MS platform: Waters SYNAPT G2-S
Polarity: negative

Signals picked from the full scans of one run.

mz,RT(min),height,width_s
127.052,0.85,1.8e3,17
194.960,0.90,1.4e3,20
202.072,0.90,1.1e3,15
140.010,0.90,5.1e2,20
217.976,0.90,5.0e2,32
151.026,0.98,1.7e3,20
292.957,0.98,6.6e2,16
418.982,0.98,4.2e2,28
354.932,1.04,1.4e3,20
148.040,1.04,1.1e3,16
228.940,1.04,9.2e2,16
347.945,1.04,7.8e2,16
177.010,1.04,7.5e2,16
363.880,1.04,5.8e2,16
350.924,1.04,5.4e2,20
178.965,1.04,3.6e2,15
219.077,1.04,3.5e2,15
220.976,1.10,1.7e3,24
160.062,1.10,1.4e3,15
213.001,1.10,1.3e3,15
173.093,1.10,1.1e3,20
296.959,1.10,1.1e3,16
315.071,1.10,9.2e2,20
248.968,1.10,8.6e2,25
195.032,1.10,6.8e2,24
370.907,1.10,6.2e2,16
196.885,1.10,5.4e2,28
173.057,1.10,5.3e2,20
270.961,1.10,4.6e2,28
440.010,1.18,1.6e3,20
110.025,1.18,1.5e3,15
188.056,1.18,1.3e3,20
461.990,1.18,9.7e2,21
265.092,1.18,8.6e2,20
409.004,1.18,3.4e2,43
206.989,1.24,7.6e2,12
227.069,1.24,4.1e2,28
394.134,1.24,3.7e2,28
206.974,1.24,3.6e2,23
257.078,1.32,1.8e3,16
382.099,1.32,1.4e3,53
174.956,1.32,1.4e3,41
323.037,1.32,1.3e3,20
338.087,1.32,8.3e2,28
254.916,1.32,5.5e2,20
159.029,1.32,4.6e2,40
186.930,1.32,4.3e2,48
202.965,1.32,4.1e2,32
213.124,1.32,2.3e2,23
168.077,1.37,3.7e2,28
110.036,1.45,1.6e3,20
333.043,1.45,1.0e3,20
258.991,1.45,8.5e2,20
250.038,1.45,5.8e2,15
152.072,1.45,5.4e2,16
215.054,1.45,4.7e2,28
338.987,1.45,3.5e2,40
101.942,1.45,2.5e2,20
135.031,1.51,9.9e2,20
163.026,1.51,9.3e2,20
198.040,1.51,8.6e2,28
245.114,1.51,7.4e2,20
130.966,1.51,6.4e2,40
145.931,1.51,5.9e2,45
383.101,1.51,4.3e2,28
259.011,1.51,4.2e2,20
290.088,1.51,3.4e2,40
369.041,1.57,5.8e2,20
211.023,1.57,4.3e2,15
146.961,1.57,2.9e2,40
203.997,1.65,1.7e3,16
321.071,1.65,1.2e3,12
143.035,1.65,1.2e3,35
238.994,1.65,8.0e2,15
271.005,1.65,7.7e2,20
298.041,1.70,1.6e3,16
184.061,1.70,9.0e2,21
154.049,1.78,1.3e3,12
111.045,1.78,9.6e2,21
200.056,1.78,6.0e2,16
381.011,1.84,1.7e3,21
342.081,1.84,1.5e3,32
173.045,1.84,1.5e3,13
152.035,1.84,1.3e3,17
270.108,1.84,1.3e3,25
149.046,1.84,1.2e3,21
375.091,1.84,7.7e2,17
218.012,1.92,1.8e3,17
385.021,1.92,1.7e3,17
216.033,1.92,1.6e3,17
198.077,1.92,1.6e3,32
246.097,1.92,1.5e3,20
215.996,1.92,1.2e3,29
181.061,1.92,1.1e3,24
288.052,1.92,9.6e2,20
239.054,1.92,7.2e2,20
531.132,1.98,1.8e3,17
231.087,1.98,1.8e3,24
290.033,1.98,1.7e3,20
264.090,1.98,1.6e3,20
387.092,1.98,1.6e3,29
169.050,1.98,1.3e3,20
290.069,1.98,1.3e3,20
275.113,1.98,1.1e3,29
316.995,1.98,7.5e2,15
313.091,2.04,1.9e3,41
565.114,2.04,1.6e3,24
370.113,2.04,1.4e3,41
443.118,2.04,1.4e3,44
232.028,2.04,1.4e3,24
403.121,2.04,1.1e3,25
199.060,2.04,1.1e3,49
262.073,2.04,9.4e2,25
431.117,2.04,9.3e2,25
241.071,2.04,8.9e2,32
423.088,2.04,8.5e2,46
157.014,2.04,6.5e2,29
274.986,2.12,1.3e3,29
180.066,2.12,1.3e3,29
327.016,2.12,1.3e3,25
303.143,2.18,1.8e3,29
258.042,2.26,1.8e3,32
201.076,2.26,1.7e3,29
421.112,2.26,1.6e3,41
451.122,2.26,1.3e3,45
357.027,2.26,1.1e3,37
481.132,2.26,1.1e3,29
203.092,2.26,1.0e3,36
225.076,2.32,1.8e3,49
345.117,2.32,1.5e3,44
391.159,2.32,1.4e3,42
332.113,2.32,1.4e3,32
471.146,2.32,5.9e2,41
447.184,2.40,1.1e3,57
454.135,2.40,6.3e2,54
465.142,2.46,1.8e3,25
209.081,2.46,1.8e3,25
253.071,2.46,1.5e3,44
511.108,2.46,1.4e3,29
255.086,2.46,1.3e3,49
403.193,2.46,1.2e3,37
393.138,2.46,1.1e3,44
162.055,2.46,9.9e2,20
379.063,2.46,9.6e2,29
189.055,2.46,8.8e2,49
329.159,2.46,8.8e2,34
345.062,2.46,7.4e2,20
246.038,2.52,1.9e3,12
435.089,2.52,1.8e3,24
221.044,2.52,1.7e3,37
265.069,2.52,1.6e3,17
219.065,2.52,1.6e3,37
181.087,2.52,1.5e3,29
251.091,2.52,1.5e3,29
485.127,2.52,1.4e3,45
391.101,2.52,1.2e3,25
267.086,2.52,9.0e2,49
449.106,2.52,8.9e2,32
483.144,2.52,8.6e2,25
449.200,2.52,8.3e2,15
343.048,2.60,1.8e3,45
183.066,2.60,1.6e3,41
457.132,2.60,1.1e3,53
417.079,2.60,1.0e3,29
365.086,2.60,9.8e2,37
169.086,2.60,8.3e2,37
417.174,2.60,7.6e2,37
213.076,2.66,1.7e3,57
130.087,2.66,1.7e3,20
225.113,2.66,1.5e3,32
376.141,2.66,1.4e3,45
245.139,2.66,1.4e3,37
131.035,2.66,1.2e3,25
461.106,2.66,1.1e3,24
427.158,2.66,1.0e3,49
455.150,2.66,9.8e2,29
101.024,2.66,7.3e2,32
453.138,2.74,1.7e3,45
429.174,2.74,1.5e3,29
325.091,2.74,1.2e3,42
235.060,2.74,1.1e3,44
319.138,2.74,9.1e2,49
227.091,2.74,5.9e2,20
320.115,2.80,1.6e3,41
175.040,2.80,1.1e3,49
273.076,2.80,9.2e2,45
157.014,2.80,5.5e2,24
306.137,2.88,7.8e2,28
304.122,2.88,4.7e2,37
423.128,2.94,1.6e3,74
103.004,2.94,1.2e3,66
247.061,2.94,7.7e2,48
263.053,3.00,1.8e3,25
463.121,3.00,6.2e2,85
285.135,3.00,6.0e2,24
227.128,3.08,1.6e3,17
241.108,3.08,1.3e3,35
473.200,3.08,4.7e2,37
342.099,3.08,4.5e2,17
433.206,3.08,3.9e2,37
257.139,3.14,1.8e3,17
519.149,3.14,1.7e3,20
221.080,3.14,1.6e3,37
403.195,3.14,1.4e3,33
422.113,3.14,1.1e3,17
505.133,3.14,8.3e2,32
391.104,3.14,7.4e2,37
346.133,3.14,6.1e2,28
409.076,3.14,5.2e2,37
449.143,3.14,4.0e2,48
335.134,3.22,1.8e3,28
399.148,3.22,1.8e3,20
445.206,3.22,1.6e3,21
443.153,3.22,1.6e3,17
459.147,3.22,1.2e3,65
441.172,3.22,1.1e3,28
269.139,3.22,8.6e2,53
273.170,3.22,7.5e2,20
163.076,3.22,6.1e2,60
255.064,3.22,5.5e2,48
196.061,3.22,5.4e2,20
179.071,3.22,4.9e2,33
427.100,3.22,4.6e2,28
195.103,3.22,4.3e2,25
419.190,3.22,4.2e2,40
172.991,3.22,3.3e2,37
355.048,3.27,1.8e3,33
285.042,3.27,1.4e3,25
397.148,3.27,1.4e3,15
457.072,3.27,1.1e3,28
333.191,3.27,9.7e2,28
129.092,3.27,9.6e2,40
165.041,3.27,8.3e2,37
477.137,3.27,6.1e2,28
517.134,3.27,4.7e2,24
222.076,3.27,2.9e2,37
451.120,3.35,1.6e3,32
381.116,3.35,1.5e3,37
183.102,3.35,1.4e3,48
415.099,3.35,1.3e3,37
389.142,3.35,1.2e3,72
186.113,3.35,8.0e2,37
496.181,3.35,6.2e2,52
289.070,3.35,6.0e2,24
410.115,3.35,5.2e2,45
433.111,3.35,5.0e2,145
419.153,3.35,4.3e2,37
193.086,3.41,1.8e3,17
185.118,3.41,1.6e3,37
255.123,3.41,1.5e3,41
151.076,3.41,1.3e3,32
167.071,3.41,1.1e3,28
211.060,3.41,1.1e3,17
320.152,3.41,9.9e2,17
291.086,3.41,7.7e2,32
278.101,3.41,6.9e2,37
253.107,3.41,6.2e2,77
467.151,3.41,5.2e2,37
259.097,3.41,5.1e2,28
499.177,3.41,2.9e2,45
329.123,3.47,1.3e3,37
313.164,3.47,1.0e3,52
327.052,3.47,6.8e2,60
451.159,3.47,6.4e2,37
207.102,3.47,5.6e2,37
307.116,3.47,5.4e2,32
471.182,3.55,1.3e3,37
318.137,3.55,1.3e3,33
223.060,3.55,9.3e2,20
323.077,3.55,7.9e2,36
419.095,3.55,7.2e2,28
299.056,3.55,5.1e2,37
205.087,3.55,4.7e2,41
277.106,3.55,4.1e2,76
301.164,3.55,2.9e2,28
217.050,3.61,1.5e3,17
489.137,3.61,1.5e3,28
233.081,3.61,1.4e3,32
201.022,3.61,1.3e3,48
211.097,3.61,7.2e2,21
281.032,3.61,6.8e2,40
331.175,3.61,5.7e2,48
459.125,3.61,3.2e2,28
275.050,3.69,1.4e3,25
473.104,3.69,7.5e2,33
387.107,3.69,7.4e2,25
479.152,3.69,5.4e2,37
421.169,3.69,2.6e2,16
421.112,3.74,1.8e3,25
345.120,3.74,5.4e2,20
455.189,3.74,5.0e2,20
455.152,3.82,9.0e2,43
365.086,3.82,6.5e2,40
443.188,3.82,4.8e2,72
261.007,3.88,1.6e3,12
407.188,3.88,1.0e3,53
389.084,3.88,7.5e2,28
131.035,3.88,5.0e2,52
297.096,3.94,1.4e3,23
193.086,3.94,1.2e3,12
335.133,3.94,1.1e3,20
229.143,3.94,1.1e3,20
305.100,3.94,9.8e2,20
549.116,3.94,9.6e2,23
157.014,3.94,5.0e2,53
483.186,3.94,4.5e2,45
331.138,3.94,3.5e2,28
403.120,3.94,3.5e2,15
377.143,4.02,1.7e3,33
399.127,4.02,1.2e3,32
495.108,4.02,1.0e3,20
450.203,4.02,9.1e2,72
269.046,4.02,5.8e2,40
237.111,4.02,5.0e2,40
407.133,4.02,4.2e2,33
465.141,4.02,3.7e2,35
483.145,4.02,3.4e2,60
369.063,4.08,1.6e3,32
355.100,4.08,1.3e3,28
332.152,4.08,1.3e3,20
217.086,4.08,1.2e3,28
519.146,4.08,1.2e3,36
165.055,4.08,9.2e2,20
443.094,4.08,8.6e2,45
353.087,4.08,7.7e2,20
213.113,4.08,7.3e2,36
417.117,4.08,4.1e2,36
195.102,4.08,3.6e2,28
418.114,4.08,3.5e2,45
447.091,4.16,1.6e3,23
309.130,4.16,1.6e3,16
447.221,4.16,1.5e3,21
311.021,4.16,1.0e3,23
364.177,4.16,9.2e2,28
197.118,4.16,4.6e2,32
205.050,4.22,1.8e3,16
421.111,4.22,1.1e3,23
229.087,4.22,7.3e2,32
431.064,4.22,6.6e2,16
413.217,4.22,3.4e2,48
279.084,4.29,7.8e2,16
376.168,4.29,5.4e2,40
491.147,4.29,5.2e2,23
360.147,4.29,3.3e2,32
491.156,4.29,3.2e2,53
503.115,4.29,2.5e2,36
224.062,4.29,2.3e2,23
539.247,4.35,1.2e3,23
245.081,4.35,1.0e3,16
235.096,4.35,8.3e2,33
179.071,4.35,4.1e2,53
368.080,4.41,1.5e3,23
341.122,4.41,1.3e3,28
356.116,4.41,9.6e2,20
453.133,4.41,3.1e2,56
501.138,4.41,2.8e2,49
263.091,4.49,1.7e3,45
443.153,4.49,1.3e3,23
101.941,4.49,7.9e2,227
146.961,4.49,7.0e2,169
270.133,4.49,4.5e2,28
491.212,4.49,4.0e2,20
409.148,4.49,3.7e2,43
289.107,4.49,3.5e2,80
433.118,4.49,3.3e2,32
285.079,4.55,1.8e3,13
334.132,4.55,1.7e3,28
489.139,4.55,1.4e3,25
455.191,4.55,1.3e3,16
167.071,4.55,9.7e2,40
219.064,4.55,9.3e2,23
309.007,4.55,7.7e2,16
475.121,4.55,6.0e2,32
393.212,4.55,3.9e2,49
311.149,4.55,3.3e2,28
205.051,4.63,1.6e3,16
429.136,4.63,1.4e3,32
313.038,4.63,1.1e3,21
227.129,4.63,1.0e3,23
289.067,4.63,9.4e2,36
235.060,4.63,8.8e2,28
509.162,4.63,2.5e2,28
267.122,4.68,1.8e3,25
349.200,4.68,1.4e3,25
541.261,4.68,1.1e3,28
273.076,4.68,8.1e2,16
262.111,4.68,7.7e2,36
277.165,4.68,7.6e2,28
137.098,4.68,6.5e2,51
407.134,4.68,5.2e2,65
393.118,4.68,5.2e2,25
249.113,4.68,5.1e2,48
257.139,4.68,3.2e2,65
411.127,4.76,1.8e3,43
495.144,4.76,1.5e3,20
443.131,4.76,1.4e3,25
431.192,4.76,1.4e3,20
217.050,4.76,1.4e3,20
445.078,4.76,1.2e3,36
565.090,4.76,8.8e2,16
